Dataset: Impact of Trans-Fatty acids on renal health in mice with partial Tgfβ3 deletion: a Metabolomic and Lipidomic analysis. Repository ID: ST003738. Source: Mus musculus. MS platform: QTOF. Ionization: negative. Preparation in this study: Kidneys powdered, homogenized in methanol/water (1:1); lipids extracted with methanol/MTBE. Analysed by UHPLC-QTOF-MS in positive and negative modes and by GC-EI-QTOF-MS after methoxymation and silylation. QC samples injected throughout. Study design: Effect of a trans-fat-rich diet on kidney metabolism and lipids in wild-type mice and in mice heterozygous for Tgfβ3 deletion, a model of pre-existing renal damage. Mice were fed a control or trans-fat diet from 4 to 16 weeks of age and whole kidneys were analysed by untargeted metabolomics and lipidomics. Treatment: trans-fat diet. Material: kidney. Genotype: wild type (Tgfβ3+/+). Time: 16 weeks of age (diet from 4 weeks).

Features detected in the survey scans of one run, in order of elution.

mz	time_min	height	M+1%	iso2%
162.932	4.23	1.1e3	-	-
292.997	4.23	1.0e3	-	-
473.284	4.24	1.6e3	-	-
150.981	4.26	1.0e3	-	-
180.917	4.29	1.7e3	-	-
340.855	4.29	1.0e3	-	-
310.986	4.33	1.1e3	-	-
625.105	4.34	1.0e3	-	-
221.975	4.38	1.4e3	-	-
664.021	4.38	1.2e3	-	-
537.068	4.38	1.1e3	-	-
518.091	4.39	2.6e3	34	28
357.172	4.39	2.2e3	-	-
594.217	4.39	2.1e3	39	30
551.087	4.39	1.5e3	-	-
313.183	4.39	1.4e3	-	-
365.210	4.39	1.4e3	-	-
418.164	4.39	1.3e3	-	-
403.228	4.39	1.2e3	-	-
389.213	4.41	1.6e3	-	-
463.232	4.41	1.4e3	-	-
460.213	4.41	1.3e3	-	-
732.009	4.41	1.1e3	-	-
469.151	4.41	1.1e3	-	-
545.100	4.41	1.0e3	-	-
255.233	4.43	2.9e3	-	-
563.090	4.43	1.4e3	-	-
451.284	4.43	1.4e3	-	-
709.019	4.43	1.2e3	-	-
683.061	4.43	1.1e3	43	-
531.122	4.43	1.0e3	-	-
492.185	4.44	1.0e3	-	-
239.019	4.49	9.9e2	-	-
666.006	4.51	1.1e3	-	-
188.946	4.53	1.0e3	-	-
458.422	4.59	9.8e2	-	-
144.959	4.59	9.8e2	-	-
176.950	4.61	1.7e3	-	-
322.884	4.61	1.4e3	-	-
340.850	4.64	1.1e3	-	-
236.951	4.66	1.7e3	-	-
180.917	4.68	1.5e3	-	-
475.180	4.68	1.3e3	-	-
502.224	4.69	2.1e3	-	-
292.998	4.71	1.0e3	-	-
253.999	4.73	1.0e3	-	-
188.948	4.84	9.9e2	-	-
165.041	4.84	9.8e2	-	-
340.853	4.86	1.1e3	-	-
281.249	4.89	2.9e3	-	-
472.177	4.89	2.3e3	35	-
383.190	4.89	9.7e2	-	-
573.110	4.91	2.7e3	31	-
458.198	4.91	2.5e3	30	-
235.925	4.91	1.9e3	-	-
544.107	4.91	1.2e3	-	-
575.119	4.91	1.0e3	-	-
417.224	4.93	2.4e3	-	-
443.224	4.93	1.6e3	-	-
102.975	4.96	1.5e3	-	-
794.083	4.98	2.4e3	40	35
429.188	4.98	1.6e3	-	-
492.195	4.98	1.2e3	-	-
473.279	4.99	1.8e3	40	-
648.154	4.99	1.5e3	56	-
652.098	4.99	1.1e3	-	-
357.984	4.99	1.0e3	-	-
310.986	5.01	1.3e3	-	-
299.026	5.04	9.7e2	-	-
256.012	5.08	1.3e3	-	-
256.934	5.16	1.2e3	-	-
207.976	5.23	1.2e3	-	-
431.045	5.23	1.1e3	-	-
349.128	5.24	1.2e3	-	-
119.010	5.26	1.5e3	-	-
256.954	5.34	1.6e3	-	-
331.028	5.36	1.4e3	-	-
239.905	5.38	1.9e3	-	-
192.932	5.38	1.1e3	-	-
611.235	5.39	1.7e3	44	27
533.292	5.39	1.7e3	40	-
284.987	5.41	1.1e3	-	-
102.975	5.43	1.5e3	-	-
466.819	5.46	1.0e3	-	-
325.275	5.49	1.6e3	-	-
353.856	5.49	1.1e3	-	-
149.908	5.53	2.5e3	-	-
330.977	5.53	1.2e3	-	-
472.834	5.54	1.2e3	-	-
188.948	5.54	1.0e3	-	-
253.922	5.58	1.9e3	-	-
326.832	5.59	1.2e3	-	-
207.978	5.61	1.1e3	-	-
292.980	5.63	1.2e3	-	-
147.894	5.64	1.4e3	-	-
235.926	5.68	2.4e3	-	-
156.997	5.68	1.1e3	-	-
210.950	5.69	2.4e3	-	-
144.959	5.69	9.9e2	-	-
102.975	5.71	1.3e3	-	-
